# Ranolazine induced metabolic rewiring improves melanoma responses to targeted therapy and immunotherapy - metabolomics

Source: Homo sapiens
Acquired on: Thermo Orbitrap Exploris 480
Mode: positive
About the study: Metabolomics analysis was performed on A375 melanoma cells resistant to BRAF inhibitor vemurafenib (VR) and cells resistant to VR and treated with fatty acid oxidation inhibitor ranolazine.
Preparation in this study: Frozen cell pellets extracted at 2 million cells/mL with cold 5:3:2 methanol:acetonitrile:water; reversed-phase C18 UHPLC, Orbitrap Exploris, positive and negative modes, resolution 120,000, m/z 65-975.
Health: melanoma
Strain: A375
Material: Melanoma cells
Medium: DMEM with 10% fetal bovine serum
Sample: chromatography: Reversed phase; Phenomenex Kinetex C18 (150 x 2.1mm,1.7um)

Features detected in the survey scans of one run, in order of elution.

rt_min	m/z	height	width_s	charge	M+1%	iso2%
3.47	441.189	5.7e4	1	-	-	-
3.48	152.118	9.9e4	9	-	-	-
3.48	181.145	8.2e4	6	-	-	-
3.48	179.129	8.0e4	3	-	-	-
3.48	154.134	7.7e4	6	-	-	-
3.48	206.140	5.8e4	3	-	-	-
3.48	196.156	5.4e4	2	-	-	-
3.48	164.118	5.3e4	3	-	-	-
3.48	668.452	4.2e4	6	-	-	-
3.48	193.145	4.1e4	4	-	-	-
3.49	163.098	5.6e5	4	-	-	-
3.50	131.082	1.2e5	5	-	-	-
3.51	175.098	8.5e4	5	-	-	-
3.53	97.076	5.9e5	4	1	4	-
3.53	100.039	1.6e5	2	-	-	-
3.53	109.076	1.2e5	4	-	-	-
3.53	381.298	5.6e4	6	-	-	-
3.54	101.035	1.5e5	4	-	-	-
3.56	594.494	6.4e4	3	1	32	-
3.56	681.448	6.1e4	2	-	-	-
3.56	597.379	4.4e4	2	-	-	-
3.56	676.421	7.9e5	2	1	42	11
3.56	68.818	2.1e5	2	-	-	-
3.56	68.268	1.2e5	2	-	-	-
3.56	491.337	8.6e4	2	1	42	-
3.56	441.355	8.0e4	2	1	27	-
3.56	68.930	7.8e4	2	-	-	-
3.56	683.464	6.1e4	2	1	45	-
3.56	68.379	4.1e4	2	-	-	-
3.57	635.335	5.4e5	2	1	37	6
3.57	640.421	4.7e5	2	1	42	-
3.57	79.029	8.4e4	58	-	-	-
3.57	727.453	8.0e4	2	-	-	-
3.57	654.437	5.6e4	2	1	63	-
3.57	197.103	5.0e4	4	-	-	-
3.57	123.079	9.3e5	2	1	7	4
3.57	163.098	6.8e5	3	1	8	-
3.57	95.061	3.4e5	2	-	-	-
3.57	101.071	2.8e5	2	-	-	-
3.57	107.061	2.2e5	2	-	-	-
3.57	84.081	1.9e5	2	-	-	-
3.57	82.053	1.6e5	2	-	-	-
3.57	202.109	1.6e5	2	-	-	-
3.57	100.063	1.2e5	4	-	-	-
3.57	96.056	1.2e5	4	-	-	-
3.57	135.079	1.1e5	2	-	-	-
3.57	131.082	1.1e5	4	-	-	-
3.57	121.064	9.6e4	2	-	-	-
3.57	227.410	9.5e4	2	-	-	-
3.57	72.044	9.4e4	2	-	-	-
3.58	87.092	7.4e5	2	-	-	-
3.58	128.118	6.9e5	2	1	6	-
3.58	126.103	4.8e5	2	-	-	-
3.58	110.071	4.4e5	2	1	5	-
3.58	111.092	4.3e5	2	-	-	-
3.58	122.071	3.5e5	2	-	-	-
3.58	98.071	2.4e5	2	-	-	-
3.58	136.087	2.2e5	2	-	-	-
3.58	70.065	1.9e5	2	-	-	-
3.58	101.035	1.4e5	2	-	-	-
3.58	108.068	1.1e5	2	-	-	-
3.58	119.086	9.1e4	4	-	-	-
3.58	86.079	8.6e4	4	-	-	-
3.58	381.131	6.6e4	9	1	30	-
3.58	108.056	4.9e4	5	-	-	-
3.58	144.982	4.3e5	2	-	-	-
3.60	148.087	1.2e5	1	-	-	-
3.61	110.522	5.3e4	1	-	-	-
3.61	740.557	5.0e4	9	1	53	-
3.61	816.588	5.0e4	11	-	-	-
3.61	754.536	5.9e5	13	-	-	-
3.61	807.571	1.3e5	14	-	-	-
3.61	729.524	8.2e4	4	-	-	-
3.61	86.952	7.0e4	9	-	-	-
3.61	814.572	4.7e4	5	-	-	-
3.61	794.568	1.4e5	10	-	-	-
3.61	794.606	7.7e4	8	-	-	-
3.61	856.583	4.1e4	13	-	-	-
3.62	755.539	2.7e5	14	-	-	-
3.62	768.552	2.5e5	10	1	40	-
3.62	832.583	1.5e5	13	1	54	-
3.62	371.358	8.5e4	6	-	-	-
3.62	665.533	4.5e4	6	-	-	-
3.63	808.583	7.4e5	13	1	50	-
3.63	806.567	2.5e5	14	-	-	-
3.63	728.521	1.7e5	14	-	-	-
3.63	81.046	6.5e4	4	-	-	-
3.63	578.439	4.5e4	2	-	-	-
3.63	780.552	6.1e5	14	1	47	-
3.63	756.553	1.8e5	9	-	-	-
3.63	798.542	7.2e4	6	-	-	-
3.63	227.407	7.0e4	2	-	-	-
3.63	858.599	5.0e4	9	1	65	-
3.63	532.470	4.6e4	4	-	-	-
3.64	81.046	5.2e4	2	-	-	-
3.65	536.166	5.6e5	6	1	45	-
3.65	539.162	5.0e4	6	-	-	-
3.65	767.577	4.5e4	9	-	-	-
3.67	97.076	4.1e5	4	-	-	-
3.67	110.522	4.7e4	3	-	-	-
